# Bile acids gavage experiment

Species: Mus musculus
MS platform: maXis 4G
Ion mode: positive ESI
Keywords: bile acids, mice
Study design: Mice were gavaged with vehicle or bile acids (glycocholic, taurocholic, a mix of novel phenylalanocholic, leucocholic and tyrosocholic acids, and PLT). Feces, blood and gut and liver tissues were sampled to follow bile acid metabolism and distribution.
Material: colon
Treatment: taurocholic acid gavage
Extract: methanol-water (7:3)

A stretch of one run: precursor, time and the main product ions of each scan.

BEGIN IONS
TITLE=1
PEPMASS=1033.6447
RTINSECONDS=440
508.337 100
524.370 97
550.385 48
525.373 29
548.293 28
509.337 27
510.362 21
367.322 20
551.387 17
490.330 16
546.345 13
504.304 12
341.307 11
491.325 10
END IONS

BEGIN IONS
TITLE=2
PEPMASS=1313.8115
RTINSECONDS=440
524.367 100
525.373 41
526.306 36
550.385 19
527.323 14
1052.637 9
550.285 8
1051.610 8
548.293 6
786.600 5
508.324 5
1047.715 5
549.302 4
337.268 4
END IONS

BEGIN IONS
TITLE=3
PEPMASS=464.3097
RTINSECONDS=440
294.314 100
312.326 17
295.316 15
155.012 10
292.297 10
113.007 7
392.294 6
95.092 6
98.989 5
448.309 3
125.001 3
293.302 3
84.086 3
94.995 3
END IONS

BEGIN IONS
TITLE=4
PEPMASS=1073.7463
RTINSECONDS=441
550.384 100
548.293 29
551.386 25
546.349 22
524.368 22
1073.752 7
547.352 7
549.296 6
525.372 6
184.075 5
104.111 5
552.391 5
572.367 2
487.278 2
END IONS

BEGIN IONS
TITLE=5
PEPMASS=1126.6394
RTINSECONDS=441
526.313 100
341.302 43
527.316 31
524.374 25
508.299 21
600.397 15
421.271 14
525.370 13
572.359 10
601.403 9
573.373 8
602.341 8
106.056 7
550.393 7
END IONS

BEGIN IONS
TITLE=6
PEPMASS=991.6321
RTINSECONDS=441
466.325 100
524.367 61
467.329 30
341.304 15
525.371 13
526.313 13
468.331 9
448.318 7
508.306 5
184.078 5
527.313 5
572.368 4
421.265 4
312.324 4
END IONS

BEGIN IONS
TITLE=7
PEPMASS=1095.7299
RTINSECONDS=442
572.368 100
550.380 39
546.352 36
104.112 30
573.370 29
570.275 21
1095.724 12
551.387 8
547.351 8
571.279 7
524.359 6
548.354 5
548.288 5
513.266 4
END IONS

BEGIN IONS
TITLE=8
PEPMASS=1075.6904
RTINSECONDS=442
550.385 100
548.293 35
551.390 29
546.352 18
524.369 15
549.294 7
552.393 7
104.111 6
184.075 6
547.355 6
1073.748 5
525.372 4
572.365 4
526.312 3
END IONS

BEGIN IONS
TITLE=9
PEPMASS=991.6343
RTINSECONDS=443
466.327 100
524.369 40
467.327 26
526.311 16
341.302 9
525.372 8
508.296 5
106.055 5
184.078 4
468.337 4
294.306 4
527.328 4
342.301 3
155.014 3
END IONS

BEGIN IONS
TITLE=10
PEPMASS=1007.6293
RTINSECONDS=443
482.322 100
524.369 66
341.303 46
483.327 30
464.309 23
342.309 20
525.368 19
572.364 18
526.320 18
546.354 16
421.267 11
465.316 10
526.365 7
184.074 6
END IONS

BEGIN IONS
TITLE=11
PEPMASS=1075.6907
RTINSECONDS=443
550.385 100
548.295 77
551.390 31
546.350 28
549.294 21
524.371 21
547.354 13
526.315 8
525.373 8
550.304 6
552.400 6
104.112 6
341.303 4
552.329 4
END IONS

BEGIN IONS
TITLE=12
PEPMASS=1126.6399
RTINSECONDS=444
526.312 100
524.369 43
341.302 29
527.315 26
508.302 24
421.268 19
528.319 11
600.402 11
106.054 10
260.060 10
509.306 8
525.376 7
601.395 6
572.371 6
END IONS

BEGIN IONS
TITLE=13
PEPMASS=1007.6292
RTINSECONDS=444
482.322 100
341.307 47
524.369 42
483.324 27
464.311 26
546.354 18
526.309 17
421.273 12
342.305 9
525.366 8
465.312 8
572.361 8
184.077 7
548.299 7
END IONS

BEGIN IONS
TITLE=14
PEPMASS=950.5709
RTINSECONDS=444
341.304 100
526.310 65
524.367 55
572.359 33
508.299 24
421.268 23
342.310 20
525.385 18
184.068 17
466.325 17
106.053 15
88.042 14
527.314 13
482.325 12
END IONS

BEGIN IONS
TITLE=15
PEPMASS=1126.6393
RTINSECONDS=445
526.312 100
341.303 43
527.312 34
508.306 27
524.371 24
106.055 15
421.266 13
260.053 12
342.306 11
525.370 10
572.353 10
509.306 8
600.412 6
354.315 4
END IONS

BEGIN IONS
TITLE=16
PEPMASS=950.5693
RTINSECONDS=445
341.303 100
526.312 70
524.371 57
104.110 32
421.273 30
525.370 19
527.317 19
572.364 17
546.346 15
342.314 15
482.320 15
509.308 14
547.357 12
260.059 12
END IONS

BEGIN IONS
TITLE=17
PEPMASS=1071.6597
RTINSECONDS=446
548.293 100
546.349 42
550.380 38
549.295 26
547.351 21
524.365 10
104.111 7
487.269 5
551.386 5
548.366 5
184.077 4
525.365 4
549.224 3
207.998 3
END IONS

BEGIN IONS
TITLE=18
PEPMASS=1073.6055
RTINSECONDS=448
548.296 100
550.385 48
546.351 42
549.304 31
524.371 18
551.386 16
104.113 12
547.357 10
367.311 9
550.302 9
525.381 7
552.319 7
184.079 4
725.541 4
END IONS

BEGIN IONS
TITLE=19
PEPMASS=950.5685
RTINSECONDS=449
341.301 100
526.307 47
524.364 33
508.304 31
342.305 27
106.054 20
421.269 15
525.372 12
155.011 9
354.300 8
400.348 7
184.076 7
509.309 7
527.312 7
END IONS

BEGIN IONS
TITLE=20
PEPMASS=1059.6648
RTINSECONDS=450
534.355 100
524.372 36
535.355 25
393.335 20
516.349 17
104.112 16
548.299 15
394.343 13
526.320 10
536.353 10
572.369 9
546.366 9
341.297 8
527.334 8
END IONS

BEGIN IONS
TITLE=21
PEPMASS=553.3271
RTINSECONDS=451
184.074 100
367.318 30
104.112 20
368.324 15
185.079 8
380.318 7
155.016 7
513.285 6
173.020 4
551.387 4
393.336 4
258.109 3
341.308 3
495.282 3
END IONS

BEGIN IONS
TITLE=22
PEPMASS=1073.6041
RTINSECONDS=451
548.294 100
546.347 43
549.296 40
550.383 30
551.385 16
341.308 15
547.354 12
524.373 10
207.998 9
550.322 9
526.304 9
552.323 9
546.269 8
525.375 7
END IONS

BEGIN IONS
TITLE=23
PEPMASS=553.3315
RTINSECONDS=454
184.073 100
367.320 35
104.112 23
185.074 13
368.328 12
135.121 8
88.045 6
106.054 6
393.330 5
551.366 5
341.306 5
310.981 5
110.099 4
275.268 4
END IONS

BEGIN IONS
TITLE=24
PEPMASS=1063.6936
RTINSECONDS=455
538.384 100
539.382 41
534.353 13
524.375 12
548.303 9
184.075 8
535.369 7
546.340 7
526.309 6
191.031 6
538.601 5
485.161 5
482.317 5
341.274 5
END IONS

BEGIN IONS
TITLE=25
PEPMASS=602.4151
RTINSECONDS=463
184.075 100
341.302 52
104.111 31
155.013 13
342.309 12
513.291 11
125.004 7
263.115 5
495.281 5
584.400 4
267.266 4
261.037 4
600.319 4
85.096 3
END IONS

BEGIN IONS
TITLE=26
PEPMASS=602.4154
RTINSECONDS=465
184.074 100
341.305 39
104.111 32
155.014 21
342.303 13
86.101 11
513.294 9
185.079 7
207.996 6
419.353 5
98.986 5
156.016 4
602.408 3
259.108 3
END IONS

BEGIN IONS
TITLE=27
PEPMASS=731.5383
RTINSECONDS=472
377.265 100
184.074 45
378.268 21
379.271 6
357.243 6
376.319 5
146.992 2
431.259 2
357.168 2
225.077 2
185.079 2
347.200 2
415.314 1
203.139 1
END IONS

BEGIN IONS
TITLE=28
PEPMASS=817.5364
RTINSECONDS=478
169.028 100
184.074 84
409.273 35
297.288 14
113.005 13
221.228 10
97.107 8
410.278 7
575.391 7
279.262 6
186.082 6
170.029 5
574.383 5
153.149 5
END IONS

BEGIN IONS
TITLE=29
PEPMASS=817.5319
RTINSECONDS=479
169.028 100
184.075 51
409.273 36
297.275 8
221.227 8
410.277 7
185.079 6
170.033 5
97.069 4
205.141 4
813.550 4
411.206 3
133.087 3
339.175 3
END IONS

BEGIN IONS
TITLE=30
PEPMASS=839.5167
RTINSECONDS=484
431.249 100
432.251 16
184.074 13
169.028 9
433.261 6
431.198 4
185.083 4
113.001 3
669.472 3
109.071 3
133.088 3
453.246 3
170.031 3
271.149 3
END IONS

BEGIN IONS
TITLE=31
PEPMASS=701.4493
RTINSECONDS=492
373.209 100
184.075 76
374.212 24
375.219 4
185.075 2
373.147 2
517.371 1
END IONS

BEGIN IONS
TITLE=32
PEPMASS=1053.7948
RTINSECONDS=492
725.555 100
726.558 49
666.480 13
727.557 9
667.484 6
723.434 3
373.211 3
728.553 3
668.489 2
724.438 2
727.464 2
723.540 2
542.485 2
729.542 1
END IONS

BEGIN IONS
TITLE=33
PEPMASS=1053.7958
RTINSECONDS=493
725.559 100
726.561 61
723.436 16
666.464 15
373.209 15
341.302 9
727.570 8
728.558 8
725.410 7
728.513 6
374.223 6
724.461 6
526.310 4
104.111 4
END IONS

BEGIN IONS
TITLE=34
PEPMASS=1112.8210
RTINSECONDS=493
784.582 100
782.564 51
785.586 33
783.574 23
184.073 21
453.234 19
780.551 18
703.565 15
781.555 12
784.500 7
454.232 7
783.385 6
786.582 5
725.507 5
END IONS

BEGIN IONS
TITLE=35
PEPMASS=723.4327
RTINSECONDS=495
373.208 100
374.215 31
184.076 20
542.490 18
375.217 10
666.485 9
543.503 8
209.084 6
394.264 5
146.983 4
209.139 4
311.151 4
667.495 4
721.489 4
END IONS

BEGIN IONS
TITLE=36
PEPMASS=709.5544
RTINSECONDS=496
379.278 100
353.264 89
184.074 27
380.285 24
354.263 18
351.224 8
381.284 4
373.205 4
295.138 4
349.210 4
117.095 3
147.107 3
185.074 3
378.265 3
END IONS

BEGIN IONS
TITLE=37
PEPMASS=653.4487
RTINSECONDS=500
349.211 100
214.143 13
350.215 12
353.266 12
341.301 6
351.228 5
317.277 3
247.083 3
140.067 3
232.158 3
313.145 3
323.086 3
268.889 3
521.204 3
END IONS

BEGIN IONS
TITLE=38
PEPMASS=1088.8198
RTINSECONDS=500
784.581 100
782.565 41
785.586 38
783.566 17
786.585 14
725.507 11
781.552 10
780.548 8
784.492 7
146.988 6
724.495 5
723.497 5
366.129 3
721.482 3
END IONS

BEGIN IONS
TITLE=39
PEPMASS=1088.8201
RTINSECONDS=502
784.581 100
782.567 38
785.589 32
786.596 14
783.569 14
756.557 13
810.591 11
725.518 8
780.547 7
781.548 7
811.607 7
373.206 5
783.522 5
146.984 4
END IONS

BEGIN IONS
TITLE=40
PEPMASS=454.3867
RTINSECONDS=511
113.003 100
169.027 58
85.034 58
341.304 36
120.082 32
144.104 24
95.091 24
156.967 10
454.389 10
170.033 8
297.280 7
275.275 6
123.122 6
111.089 6
END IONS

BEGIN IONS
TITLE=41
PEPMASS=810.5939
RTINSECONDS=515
184.075 100
146.984 98
810.589 57
808.581 44
625.520 39
749.508 32
751.527 27
627.531 26
626.517 20
752.526 12
750.515 10
806.565 10
605.554 9
603.535 8
END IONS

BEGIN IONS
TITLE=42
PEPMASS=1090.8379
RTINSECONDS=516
784.580 100
785.586 46
782.565 27
783.569 14
786.589 14
725.503 11
780.556 6
723.494 4
133.088 3
784.490 3
781.621 3
781.568 2
146.987 2
781.466 1
END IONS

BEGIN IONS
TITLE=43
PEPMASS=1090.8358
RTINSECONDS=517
784.581 100
785.586 52
782.567 26
783.574 14
786.587 10
725.505 6
781.549 5
780.545 4
781.610 3
784.457 2
723.493 2
787.598 2
726.515 2
727.512 2
END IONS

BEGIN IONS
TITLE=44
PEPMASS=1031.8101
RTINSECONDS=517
725.557 100
726.557 32
666.482 14
727.566 10
667.489 6
728.518 3
376.236 3
728.570 3
668.497 2
703.404 2
580.355 2
577.312 2
469.150 2
542.511 2
END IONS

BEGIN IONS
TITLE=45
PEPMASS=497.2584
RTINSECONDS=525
497.261 100
156.964 76
184.074 62
465.233 45
212.992 16
466.237 11
137.099 10
195.107 10
124.940 8
125.002 8
104.079 7
139.075 6
467.247 6
163.074 6
END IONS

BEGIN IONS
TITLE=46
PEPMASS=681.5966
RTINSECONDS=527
365.300 100
339.283 47
363.286 26
366.306 20
340.289 10
337.268 9
377.246 8
364.293 7
367.307 5
339.230 5
351.221 3
123.045 3
338.273 3
337.121 3
END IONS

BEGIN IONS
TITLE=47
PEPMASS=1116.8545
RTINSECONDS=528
784.579 100
785.584 48
782.565 40
786.592 16
780.545 15
783.573 14
725.507 9
781.547 9
726.503 7
810.590 6
722.495 4
723.511 4
146.985 3
523.165 3
END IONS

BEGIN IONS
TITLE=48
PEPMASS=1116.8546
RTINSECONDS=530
784.582 100
785.589 45
782.565 26
786.579 15
783.579 14
810.612 11
780.548 9
725.505 9
784.500 8
184.074 6
723.502 6
146.984 6
759.545 5
781.588 5
END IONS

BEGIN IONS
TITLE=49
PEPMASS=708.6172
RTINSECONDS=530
365.302 100
184.074 65
366.305 25
363.285 13
377.235 12
185.078 10
364.289 5
133.087 4
378.253 4
367.305 3
186.096 3
115.112 3
235.151 2
706.468 2
END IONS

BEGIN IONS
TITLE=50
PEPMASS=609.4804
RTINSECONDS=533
327.224 100
184.073 25
328.228 22
104.110 6
329.234 3
186.076 3
258.107 2
185.078 2
325.209 1
606.451 1
423.378 1
284.269 1
607.423 1
END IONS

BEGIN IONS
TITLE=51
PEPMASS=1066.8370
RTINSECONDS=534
784.577 100
785.588 47
786.583 12
725.514 12
783.574 8
782.550 7
628.428 6
146.987 5
112.022 5
787.587 5
132.116 4
135.007 4
184.066 4
164.994 4
END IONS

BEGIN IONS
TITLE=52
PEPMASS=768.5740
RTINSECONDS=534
184.074 100
707.505 21
768.585 20
766.565 16
341.307 15
709.510 14
133.090 14
146.978 11
147.103 11
327.229 10
89.062 9
710.510 7
177.117 7
205.139 6
END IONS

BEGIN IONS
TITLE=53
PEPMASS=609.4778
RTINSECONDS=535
184.075 100
327.223 58
104.111 17
328.223 9
607.447 8
185.076 6
588.433 5
606.435 4
209.078 4
186.077 3
509.290 3
329.233 2
148.006 2
163.016 2
END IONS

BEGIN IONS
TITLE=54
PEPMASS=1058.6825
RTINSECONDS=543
572.522 100
573.523 42
554.508 15
555.515 8
574.539 5
282.276 5
536.504 4
147.107 3
314.265 3
283.282 3
518.489 2
573.451 2
556.522 2
826.557 2
END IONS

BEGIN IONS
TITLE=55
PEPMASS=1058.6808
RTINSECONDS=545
572.522 100
573.525 46
554.511 18
574.529 11
555.515 7
282.276 5
300.288 3
734.573 3
556.521 3
735.577 2
314.265 2
536.495 2
163.067 2
133.091 2
END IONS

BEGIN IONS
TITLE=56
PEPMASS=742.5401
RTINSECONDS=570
184.075 100
742.543 21
147.099 16
177.113 15
407.224 10
133.092 10
199.101 10
601.509 10
205.145 9
431.258 9
604.530 9
191.128 9
253.171 9
345.189 8
END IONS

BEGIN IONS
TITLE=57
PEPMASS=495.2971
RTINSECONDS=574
495.300 100
184.075 11
195.105 5
238.110 5
125.004 4
237.117 4
121.070 4
465.226 4
281.103 3
158.956 3
109.103 3
109.070 3
280.022 3
418.253 3
END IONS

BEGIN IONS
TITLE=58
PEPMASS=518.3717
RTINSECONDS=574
361.193 100
417.248 25
362.198 22
305.132 18
249.066 12
418.267 8
473.319 7
205.083 6
306.138 6
135.007 6
453.220 6
184.076 5
319.193 5
474.329 5
END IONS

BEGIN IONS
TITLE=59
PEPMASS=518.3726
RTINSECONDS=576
361.191 100
417.254 48
418.266 21
473.315 19
305.128 18
362.191 18
249.061 16
135.003 13
481.288 11
306.132 11
176.069 9
362.149 8
311.137 7
314.999 6
END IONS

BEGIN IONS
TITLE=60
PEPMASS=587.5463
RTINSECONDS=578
587.548 100
545.359 20
425.391 12
135.003 9
546.355 9
527.350 9
176.992 7
140.074 7
118.974 7
137.060 6
277.177 6
113.063 5
117.026 5
177.088 5
END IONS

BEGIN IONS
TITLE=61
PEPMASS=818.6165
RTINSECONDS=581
481.281 100
482.287 27
184.072 11
360.325 8
147.105 5
191.129 4
483.288 4
177.116 4
133.085 3
103.077 3
89.067 3
499.292 2
169.079 2
361.318 2
END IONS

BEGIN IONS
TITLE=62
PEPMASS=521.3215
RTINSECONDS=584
481.285 100
482.288 30
521.320 29
135.006 9
381.272 9
421.203 8
101.069 6
151.077 6
193.091 6
228.235 6
335.106 6
184.068 5
483.286 5
177.090 5
END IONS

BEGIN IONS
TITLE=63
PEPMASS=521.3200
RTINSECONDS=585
481.284 100
482.282 31
521.327 19
197.079 15
135.003 14
184.074 10
482.248 9
233.115 6
407.181 6
163.108 6
247.016 6
295.140 6
309.086 6
291.109 5
END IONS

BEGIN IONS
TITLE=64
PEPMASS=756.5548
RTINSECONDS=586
184.075 100
756.552 63
133.090 9
146.984 8
177.112 7
185.081 7
147.101 4
213.111 4
480.277 4
193.082 4
148.011 4
257.137 4
199.094 3
249.163 3
END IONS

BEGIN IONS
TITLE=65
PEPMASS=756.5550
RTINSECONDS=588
756.560 100
184.075 18
133.092 2
205.143 2
295.151 1
185.075 1
89.064 1
213.111 1
181.085 1
159.141 1
177.121 1
227.130 1
191.127 1
509.300 1
END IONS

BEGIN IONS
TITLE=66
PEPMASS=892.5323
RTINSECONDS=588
756.558 100
757.566 35
505.230 12
147.105 11
758.577 9
145.129 7
756.457 5
103.080 4
262.173 4
444.320 4
257.141 4
227.128 4
506.214 3
343.215 3
END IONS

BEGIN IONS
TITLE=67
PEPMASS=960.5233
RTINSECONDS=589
756.564 100
757.567 23
778.544 18
758.571 17
779.531 12
756.494 12
103.076 11
226.955 6
785.563 6
475.302 6
307.217 5
231.153 5
134.093 5
163.132 5
END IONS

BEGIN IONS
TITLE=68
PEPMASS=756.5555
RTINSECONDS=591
756.561 100
184.074 8
177.115 1
146.983 1
133.089 1
103.083 1
403.227 1
END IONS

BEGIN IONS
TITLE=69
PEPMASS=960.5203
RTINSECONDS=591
756.558 100
757.568 45
226.950 26
778.549 12
758.559 8
189.162 8
158.966 7
779.542 6
423.275 6
159.146 6
107.046 5
758.474 5
133.095 5
553.265 5
END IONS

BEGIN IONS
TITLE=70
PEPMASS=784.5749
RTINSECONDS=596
184.075 100
146.983 18
784.582 10
185.074 7
337.161 7
232.907 6
782.502 5
191.126 5
471.303 4
502.331 4
782.574 4
125.001 4
133.093 4
227.129 3
END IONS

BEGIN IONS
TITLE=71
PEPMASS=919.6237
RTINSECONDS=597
471.309 100
472.316 30
471.246 12
725.532 10
101.060 9
784.574 8
473.312 8
216.920 8
87.109 7
408.212 7
756.550 6
245.111 6
380.942 6
157.115 6
END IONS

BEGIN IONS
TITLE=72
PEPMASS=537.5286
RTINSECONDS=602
282.277 100
283.281 13
299.303 11
193.079 10
281.296 9
200.954 7
235.138 5
101.077 5
305.210 5
123.117 4
369.151 4
196.104 4
209.081 4
363.191 4
END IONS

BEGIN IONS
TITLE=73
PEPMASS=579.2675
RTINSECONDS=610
164.922 100
142.940 36
282.276 12
299.304 5
193.029 4
166.914 4
160.947 4
577.409 4
457.315 4
135.005 4
323.138 3
369.234 3
144.944 3
165.923 3
END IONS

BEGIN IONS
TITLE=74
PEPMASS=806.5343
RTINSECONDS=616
738.548 100
739.554 44
184.076 30
740.562 18
146.981 11
804.570 4
237.111 4
621.494 4
746.474 4
211.101 3
481.299 3
745.474 3
147.109 3
315.098 3
END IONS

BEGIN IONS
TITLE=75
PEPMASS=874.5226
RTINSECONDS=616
738.549 100
739.551 32
131.102 11
232.915 10
738.476 10
740.546 8
192.128 7
871.743 6
738.420 6
397.146 6
805.553 6
319.998 6
337.160 6
137.038 6
END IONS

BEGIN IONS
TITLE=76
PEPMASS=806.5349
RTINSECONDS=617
738.549 100
739.549 45
184.075 10
740.554 10
621.492 7
760.541 5
146.985 5
622.481 5
761.527 5
804.553 4
623.492 3
745.465 3
405.163 3
232.908 3
END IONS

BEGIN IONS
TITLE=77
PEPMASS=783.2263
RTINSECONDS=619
184.074 100
232.908 78
146.987 31
164.922 30
185.076 21
601.532 14
300.900 13
197.075 11
781.182 11
226.958 10
304.932 8
221.112 8
86.101 8
135.005 8
END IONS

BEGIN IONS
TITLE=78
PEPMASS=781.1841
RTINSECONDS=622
184.073 100
232.909 52
164.925 17
300.891 13
146.984 11
781.192 10
226.948 9
356.074 8
481.237 8
599.488 7
315.002 7
203.033 6
186.122 6
679.464 6
END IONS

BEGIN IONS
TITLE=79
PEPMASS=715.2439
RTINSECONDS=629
232.908 100
164.924 70
142.943 16
216.923 13
264.264 10
226.945 10
367.172 9
300.887 8
166.920 8
307.189 8
183.066 8
165.925 7
245.089 7
209.084 7
END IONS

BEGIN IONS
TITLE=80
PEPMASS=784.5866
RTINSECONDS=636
184.118 100
232.962 35
164.960 18
782.688 14
227.006 14
300.972 12
147.018 11
194.136 10
237.168 9
181.121 9
253.165 8
601.656 8
311.079 8
782.770 8
END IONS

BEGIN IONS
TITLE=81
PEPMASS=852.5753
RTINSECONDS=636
784.779 100
786.789 22
785.787 18
232.958 15
368.970 12
300.959 12
295.219 12
436.988 10
425.322 9
271.044 8
275.158 7
315.076 7
237.170 7
165.031 7
END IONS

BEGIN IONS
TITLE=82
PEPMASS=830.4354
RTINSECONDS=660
226.951 100
158.967 24
235.134 11
123.049 10
559.484 10
381.186 10
293.128 9
295.152 9
558.476 9
237.107 8
294.939 7
431.135 7
227.954 6
259.173 6
END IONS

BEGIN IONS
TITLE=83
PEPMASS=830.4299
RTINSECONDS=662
226.953 100
295.153 25
227.960 11
558.470 10
158.965 9
135.006 9
191.129 9
407.231 8
90.980 8
420.879 8
165.085 7
367.165 7
184.078 7
170.962 6
END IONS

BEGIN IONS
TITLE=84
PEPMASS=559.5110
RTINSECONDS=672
559.511 100
176.071 12
237.112 9
286.015 8
557.493 7
176.974 7
243.022 7
105.076 6
163.144 6
135.009 6
195.092 6
271.178 5
287.192 5
295.106 5
END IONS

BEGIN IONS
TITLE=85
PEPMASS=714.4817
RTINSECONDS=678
578.511 100
579.511 51
576.502 44
232.911 21
580.528 13
577.499 13
237.107 11
197.079 8
712.578 7
393.187 7
240.133 6
165.057 6
135.009 6
311.186 6
END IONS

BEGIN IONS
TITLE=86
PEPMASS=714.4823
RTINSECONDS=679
578.506 100
576.490 78
577.494 37
579.514 24
580.510 15
164.925 13
295.152 9
181.078 9
232.914 8
327.213 6
197.080 5
267.115 5
297.124 5
223.103 5
END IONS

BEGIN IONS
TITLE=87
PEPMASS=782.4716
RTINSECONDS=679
226.950 100
158.966 76
184.074 22
227.952 16
90.981 14
310.978 10
339.169 9
579.505 8
295.154 8
177.128 7
408.207 7
577.486 7
90.959 7
513.215 6
END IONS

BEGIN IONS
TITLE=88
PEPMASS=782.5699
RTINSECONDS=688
184.075 100
158.965 20
226.953 15
177.095 10
185.076 9
237.089 9
256.122 8
233.067 7
253.101 7
135.004 7
167.179 7
309.128 6
363.271 6
224.092 5
END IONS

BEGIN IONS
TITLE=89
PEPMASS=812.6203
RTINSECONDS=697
812.621 100
226.950 10
381.222 8
177.110 7
177.086 7
329.153 7
368.168 7
221.111 6
495.188 6
752.522 6
455.223 6
158.964 6
351.156 6
200.033 6
END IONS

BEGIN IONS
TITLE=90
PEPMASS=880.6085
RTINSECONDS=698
812.619 100
813.626 46
233.187 17
483.224 8
627.518 8
814.619 7
123.045 7
834.626 7
812.529 7
878.695 7
127.147 6
270.971 6
234.196 6
123.085 6
END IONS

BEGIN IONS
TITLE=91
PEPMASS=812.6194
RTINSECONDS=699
812.620 100
184.076 4
397.209 2
628.548 2
197.080 2
810.599 2
109.111 2
627.525 2
469.159 2
426.188 2
223.079 2
632.565 2
205.141 2
393.188 2
END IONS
